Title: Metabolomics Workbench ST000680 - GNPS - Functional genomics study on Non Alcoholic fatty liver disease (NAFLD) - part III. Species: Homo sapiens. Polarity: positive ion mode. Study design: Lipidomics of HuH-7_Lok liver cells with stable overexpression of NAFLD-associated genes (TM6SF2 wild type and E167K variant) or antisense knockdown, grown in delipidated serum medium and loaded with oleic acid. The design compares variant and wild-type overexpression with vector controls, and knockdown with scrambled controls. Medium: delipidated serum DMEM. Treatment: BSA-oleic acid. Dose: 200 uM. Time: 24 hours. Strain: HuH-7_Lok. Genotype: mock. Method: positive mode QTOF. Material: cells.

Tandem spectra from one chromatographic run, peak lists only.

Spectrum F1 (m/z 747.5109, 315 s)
BEGIN PEAKS
(711.4949, 10000)
(339.2871, 9086)
(729.5182, 7663)
(311.2564, 7016)
(184.0738, 4231)
(712.4976, 2331)
(689.5492, 1863)
(575.5100, 1602)
(711.5497, 1081)
(588.4932, 1063)
(701.5411, 774)
(469.3228, 768)
(337.2909, 690)
(185.0778, 596)
END PEAKS

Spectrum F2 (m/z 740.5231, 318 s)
BEGIN PEAKS
(740.5235, 10000)
(551.4924, 3020)
(184.0730, 1211)
(550.4896, 725)
(549.4886, 488)
(723.5093, 345)
(681.4267, 232)
(704.5204, 173)
(681.4675, 160)
(599.4987, 157)
(599.5325, 130)
(738.1340, 128)
END PEAKS

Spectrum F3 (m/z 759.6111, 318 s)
BEGIN PEAKS
(701.5597, 10000)
(184.0731, 2024)
(618.5128, 1320)
(574.4917, 662)
(699.5519, 443)
(364.2990, 372)
(741.5191, 335)
END PEAKS

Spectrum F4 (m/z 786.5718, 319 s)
BEGIN PEAKS
(786.5702, 10000)
(728.5231, 7085)
(184.0728, 1801)
(645.5415, 723)
(601.5124, 651)
(768.5458, 278)
(627.5343, 235)
END PEAKS

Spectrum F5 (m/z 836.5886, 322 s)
BEGIN PEAKS
(778.5364, 10000)
(651.5242, 2800)
(184.0729, 987)
(650.5282, 496)
(512.5030, 378)
END PEAKS

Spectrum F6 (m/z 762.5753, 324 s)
BEGIN PEAKS
(704.5222, 10000)
(762.5723, 3442)
(184.0729, 1366)
(577.5057, 547)
END PEAKS

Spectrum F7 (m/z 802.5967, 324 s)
BEGIN PEAKS
(802.5914, 10000)
(784.5820, 1733)
(184.0729, 1552)
(643.5315, 137)
(742.4694, 89)
(339.2921, 83)
END PEAKS

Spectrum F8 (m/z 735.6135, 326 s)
BEGIN PEAKS
(550.4896, 10000)
(677.5578, 3201)
(549.4850, 1399)
(184.0718, 1071)
(594.5155, 400)
END PEAKS

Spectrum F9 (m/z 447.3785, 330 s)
BEGIN PEAKS
(149.0227, 10000)
(429.3666, 3871)
(289.1804, 3652)
(141.1657, 3094)
(85.1027, 2466)
(307.1873, 2020)
(71.0867, 1994)
(167.0338, 1586)
(57.0715, 1194)
(411.3800, 423)
(165.0909, 313)
END PEAKS

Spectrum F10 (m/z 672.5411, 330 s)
BEGIN PEAKS
(654.5295, 10000)
(672.5338, 5327)
(492.4757, 4507)
(236.2369, 2949)
(474.4684, 1360)
(264.2679, 1176)
(510.4872, 733)
(254.2475, 370)
(462.4724, 341)
(476.4800, 323)
END PEAKS

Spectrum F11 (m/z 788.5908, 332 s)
BEGIN PEAKS
(730.5377, 10000)
(788.5907, 2854)
(184.0729, 1489)
END PEAKS

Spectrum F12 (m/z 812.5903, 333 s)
BEGIN PEAKS
(754.5364, 10000)
(627.5244, 4070)
(184.0722, 1396)
(626.5212, 1353)
(625.5206, 428)
END PEAKS

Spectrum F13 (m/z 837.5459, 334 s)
BEGIN PEAKS
(837.5555, 10000)
(652.5355, 4014)
(779.5451, 1029)
(754.5416, 889)
(651.5230, 740)
(692.5345, 632)
(184.0720, 565)
(752.5064, 544)
(650.5343, 413)
(820.5665, 387)
(754.5152, 321)
(819.5663, 310)
(755.5238, 303)
(820.5385, 296)
END PEAKS

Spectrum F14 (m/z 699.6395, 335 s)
BEGIN PEAKS
(699.6489, 10000)
(681.5476, 8433)
(519.4938, 2781)
(262.2527, 1627)
(263.2551, 1467)
(501.4827, 964)
(518.4941, 612)
(537.5052, 386)
END PEAKS

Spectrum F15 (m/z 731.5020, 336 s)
BEGIN PEAKS
(184.0723, 10000)
(185.0749, 4554)
(729.2056, 1347)
(124.9994, 837)
(495.3254, 364)
(86.0973, 338)
END PEAKS

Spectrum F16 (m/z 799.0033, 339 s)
BEGIN PEAKS
(613.5179, 10000)
(184.0726, 5345)
(339.2889, 4974)
(363.2866, 3410)
(763.5346, 1423)
(614.5359, 1193)
(614.5092, 1137)
(599.5068, 1081)
(365.3040, 844)
(626.5322, 737)
(763.5101, 673)
(796.0253, 639)
(460.2474, 632)
(780.6252, 601)
END PEAKS

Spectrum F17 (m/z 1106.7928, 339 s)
BEGIN PEAKS
(1106.7867, 10000)
(730.5365, 8950)
(752.5179, 8574)
(753.5236, 4856)
(731.5428, 4734)
(184.0713, 1102)
(756.5348, 675)
(719.5246, 507)
(694.4370, 431)
(694.4572, 415)
(718.5336, 405)
(1088.7190, 374)
(718.5578, 338)
(693.4500, 298)
END PEAKS

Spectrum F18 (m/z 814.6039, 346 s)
BEGIN PEAKS
(756.5532, 10000)
(814.6047, 2893)
(184.0724, 1274)
END PEAKS

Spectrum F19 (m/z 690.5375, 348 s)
BEGIN PEAKS
(690.5401, 10000)
(549.4773, 1957)
(184.0731, 1810)
(575.5114, 295)
(548.4734, 283)
(547.4771, 155)
(547.4470, 70)
(185.0797, 60)
END PEAKS

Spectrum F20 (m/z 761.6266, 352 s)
BEGIN PEAKS
(703.5728, 10000)
(184.0717, 2629)
(576.5071, 569)
END PEAKS

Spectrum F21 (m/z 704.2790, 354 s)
BEGIN PEAKS
(184.0735, 10000)
(185.0763, 1608)
(686.5688, 364)
END PEAKS

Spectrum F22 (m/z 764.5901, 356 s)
BEGIN PEAKS
(706.5384, 10000)
(764.5808, 3105)
(184.0732, 1702)
(623.5023, 881)
(579.5283, 309)
END PEAKS

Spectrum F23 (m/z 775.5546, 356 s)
BEGIN PEAKS
(775.5584, 10000)
(339.2902, 4033)
(739.5234, 3650)
(590.5246, 1265)
(184.0731, 1096)
(740.5386, 787)
(717.5751, 699)
(757.5275, 559)
(757.5595, 529)
(603.5342, 484)
(185.0773, 446)
(634.5296, 441)
(579.5873, 211)
(718.5447, 176)
END PEAKS

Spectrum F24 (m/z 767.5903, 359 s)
BEGIN PEAKS
(578.5226, 10000)
(577.5191, 1218)
(750.5322, 1047)
END PEAKS

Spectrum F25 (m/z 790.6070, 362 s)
BEGIN PEAKS
(732.5540, 10000)
(790.6068, 1837)
(184.0730, 1346)
(369.3512, 630)
END PEAKS

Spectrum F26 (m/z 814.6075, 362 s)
BEGIN PEAKS
(756.5516, 10000)
(629.5404, 3936)
(184.0717, 1105)
(628.5372, 1000)
END PEAKS

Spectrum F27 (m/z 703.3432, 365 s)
BEGIN PEAKS
(184.0732, 10000)
(562.4917, 3865)
(685.5652, 753)
(561.4833, 360)
END PEAKS

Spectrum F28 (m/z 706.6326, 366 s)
BEGIN PEAKS
(184.0728, 10000)
(185.0760, 3193)
(124.9998, 492)
(704.3349, 434)
END PEAKS

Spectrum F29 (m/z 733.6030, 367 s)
BEGIN PEAKS
(184.0727, 10000)
(185.0751, 4136)
(731.2177, 1657)
(125.0001, 1051)
(184.9622, 647)
(86.0976, 438)
(497.3420, 413)
(184.8556, 300)
END PEAKS

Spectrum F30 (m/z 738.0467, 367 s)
BEGIN PEAKS
(738.0436, 10000)
(733.5497, 5555)
(184.0722, 4314)
(597.4912, 3485)
(732.5710, 2054)
(186.0813, 1944)
(185.0795, 1799)
(597.4742, 1278)
(733.5847, 1278)
(187.0830, 1234)
(721.5607, 689)
(720.5765, 688)
(571.4676, 613)
(522.5183, 609)
END PEAKS

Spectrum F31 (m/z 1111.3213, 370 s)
BEGIN PEAKS
(732.5543, 10000)
(758.5674, 4680)
(1111.3053, 1002)
(184.0710, 580)
(733.5787, 540)
END PEAKS

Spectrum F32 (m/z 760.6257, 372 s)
BEGIN PEAKS
(184.0726, 10000)
(185.0754, 5616)
(186.0772, 3044)
(758.1484, 1118)
(124.9997, 673)
END PEAKS

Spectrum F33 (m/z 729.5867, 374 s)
BEGIN PEAKS
(729.5790, 10000)
(588.5082, 3501)
(184.0739, 1974)
(587.5078, 349)
END PEAKS

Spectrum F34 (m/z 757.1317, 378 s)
BEGIN PEAKS
(184.0729, 10000)
(754.5330, 1731)
(733.5562, 1460)
(746.5711, 799)
(185.0762, 682)
(755.5375, 678)
(732.5359, 582)
(732.5652, 512)
(721.4821, 485)
(755.5656, 425)
(575.4966, 419)
(755.5139, 417)
(576.5135, 399)
(695.4506, 348)
END PEAKS

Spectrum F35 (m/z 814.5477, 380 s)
BEGIN PEAKS
(629.5496, 10000)
(814.5579, 8862)
(673.5179, 1161)
(341.3091, 380)
END PEAKS

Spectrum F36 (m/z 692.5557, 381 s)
BEGIN PEAKS
(692.5497, 10000)
(551.4921, 6675)
(184.0721, 1774)
(577.5201, 1100)
(550.4949, 881)
(549.4831, 514)
END PEAKS

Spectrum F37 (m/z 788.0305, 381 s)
BEGIN PEAKS
(184.0720, 10000)
(185.0746, 4385)
(186.0755, 3405)
(603.5278, 704)
(124.9995, 546)
(187.0772, 438)
END PEAKS

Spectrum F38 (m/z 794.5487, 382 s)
BEGIN PEAKS
(794.5552, 10000)
(653.5267, 5015)
(651.5250, 1866)
(652.5270, 1276)
(625.5137, 812)
(649.5165, 569)
(339.2892, 373)
(184.0724, 331)
(341.3045, 302)
(741.5295, 277)
(759.5392, 272)
(777.5618, 188)
(611.4992, 175)
(735.4825, 152)
END PEAKS

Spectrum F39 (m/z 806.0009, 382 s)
BEGIN PEAKS
(747.5731, 10000)
(184.0722, 3596)
(747.4711, 1404)
(623.4904, 1255)
(748.5635, 920)
(746.5634, 919)
(623.5114, 791)
(784.6277, 685)
(786.5817, 643)
(784.5804, 600)
(747.4984, 406)
(185.0763, 395)
(785.5621, 386)
(623.4768, 382)
END PEAKS

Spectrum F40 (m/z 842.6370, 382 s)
BEGIN PEAKS
(784.5833, 10000)
(842.6334, 2292)
(184.0719, 1244)
END PEAKS

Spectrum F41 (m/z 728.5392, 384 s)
BEGIN PEAKS
(587.5016, 10000)
(313.2747, 447)
END PEAKS

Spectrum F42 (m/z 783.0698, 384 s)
BEGIN PEAKS
(184.0732, 10000)
(780.5455, 809)
(185.0759, 631)
(781.5610, 518)
(759.5820, 505)
(758.5593, 394)
(783.0671, 386)
(758.5919, 368)
(124.9997, 326)
END PEAKS

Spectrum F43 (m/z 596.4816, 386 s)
BEGIN PEAKS
(596.4870, 10000)
(579.4617, 4150)
(561.4487, 3679)
(309.1685, 3301)
(207.1002, 2917)
(225.1127, 2317)
(477.3903, 1137)
(533.4598, 1054)
(291.1614, 765)
(165.0897, 717)
(463.3819, 493)
(463.3646, 373)
(327.1869, 366)
(179.1099, 318)
END PEAKS

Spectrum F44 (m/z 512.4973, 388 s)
BEGIN PEAKS
(512.5029, 10000)
(494.4937, 8657)
(256.2640, 1522)
(284.2946, 549)
(476.4872, 376)
(238.2523, 356)
END PEAKS

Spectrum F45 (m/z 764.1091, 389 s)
BEGIN PEAKS
(623.5025, 10000)
(579.5271, 6445)
(184.0756, 1997)
(579.5575, 1492)
(734.5637, 1477)
(721.4792, 1171)
(578.5098, 1081)
(185.0727, 630)
(713.5845, 437)
(186.0779, 334)
(697.4734, 324)
(601.4955, 301)
END PEAKS

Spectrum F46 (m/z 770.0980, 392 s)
BEGIN PEAKS
(628.5264, 10000)
(184.0728, 3550)
(627.5223, 3180)
(629.5305, 2569)
(626.5092, 2175)
(734.5660, 1141)
(580.5384, 642)
(625.5217, 621)
(339.2845, 614)
(756.5568, 600)
(340.2937, 598)
(736.5770, 534)
(735.5601, 501)
(341.2927, 464)
END PEAKS

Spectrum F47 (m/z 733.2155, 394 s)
BEGIN PEAKS
(184.0733, 10000)
(185.0752, 1197)
(715.6398, 500)
(186.0819, 411)
(731.2408, 405)
END PEAKS

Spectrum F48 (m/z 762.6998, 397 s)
BEGIN PEAKS
(184.0725, 10000)
(185.0751, 5746)
(186.0771, 3383)
(760.1558, 1387)
(124.9999, 804)
(86.0975, 329)
END PEAKS

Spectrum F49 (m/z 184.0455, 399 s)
BEGIN PEAKS
(125.0032, 10000)
(98.9850, 7598)
(86.0955, 6073)
(101.0084, 5918)
(71.0733, 2942)
(166.0592, 1124)
(80.9754, 785)
END PEAKS

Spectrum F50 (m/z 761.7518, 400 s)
BEGIN PEAKS
(184.0728, 10000)
(185.0750, 4057)
(759.1591, 2201)
(125.0000, 1125)
(184.9620, 615)
(184.8565, 595)
(86.0980, 464)
(497.3429, 393)
(578.5220, 328)
END PEAKS

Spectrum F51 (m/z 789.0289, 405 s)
BEGIN PEAKS
(184.0730, 10000)
(185.0762, 3595)
(186.0777, 1524)
(125.0000, 528)
(786.0879, 381)
END PEAKS

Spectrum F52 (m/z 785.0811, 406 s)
BEGIN PEAKS
(184.0724, 10000)
(760.5891, 670)
(761.5902, 635)
(185.0752, 519)
(782.5789, 381)
(783.5585, 362)
(782.5513, 306)
END PEAKS

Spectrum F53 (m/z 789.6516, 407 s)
BEGIN PEAKS
(184.0727, 10000)
(185.0759, 5042)
(186.0776, 3670)
(787.0873, 827)
(187.0804, 474)
(124.9991, 347)
END PEAKS

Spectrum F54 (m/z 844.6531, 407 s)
BEGIN PEAKS
(786.6008, 10000)
(844.6513, 2073)
(184.0728, 1019)
END PEAKS

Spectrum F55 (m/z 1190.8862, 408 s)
BEGIN PEAKS
(786.5975, 10000)
(808.5825, 8623)
(809.5869, 5718)
(787.6094, 5688)
(1190.8878, 5669)
(774.5938, 1594)
(184.0730, 853)
(810.6006, 789)
(749.5066, 510)
(625.5194, 486)
(775.6077, 472)
(811.5983, 424)
(788.6069, 349)
END PEAKS

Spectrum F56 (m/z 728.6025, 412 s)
BEGIN PEAKS
(710.5928, 10000)
(728.5974, 5845)
(548.5426, 4934)
(264.2674, 2443)
(530.5287, 1174)
(236.2382, 1096)
(587.5204, 566)
(532.5466, 422)
(566.5513, 355)
(282.2797, 333)
END PEAKS

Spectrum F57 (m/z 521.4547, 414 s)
BEGIN PEAKS
(521.4580, 10000)
(265.2708, 1874)
(264.2687, 1787)
(503.4986, 503)
(283.2817, 447)
(253.2720, 276)
(252.2710, 205)
(95.0858, 171)
(236.2372, 162)
(282.2863, 145)
(211.2046, 92)
(237.2457, 87)
(109.0985, 65)
(519.7712, 64)
END PEAKS

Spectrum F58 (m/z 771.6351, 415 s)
BEGIN PEAKS
(630.5439, 10000)
(628.5368, 2353)
(629.5397, 2132)
(184.0728, 867)
(341.2990, 374)
(342.3061, 360)
END PEAKS

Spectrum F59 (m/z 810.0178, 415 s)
BEGIN PEAKS
(184.0731, 10000)
(750.5108, 314)
END PEAKS

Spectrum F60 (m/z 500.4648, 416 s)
BEGIN PEAKS
(281.2468, 10000)
(343.2866, 3059)
(483.4389, 2703)
(500.4698, 2472)
(483.4613, 622)
(219.2105, 599)
(237.2226, 527)
END PEAKS
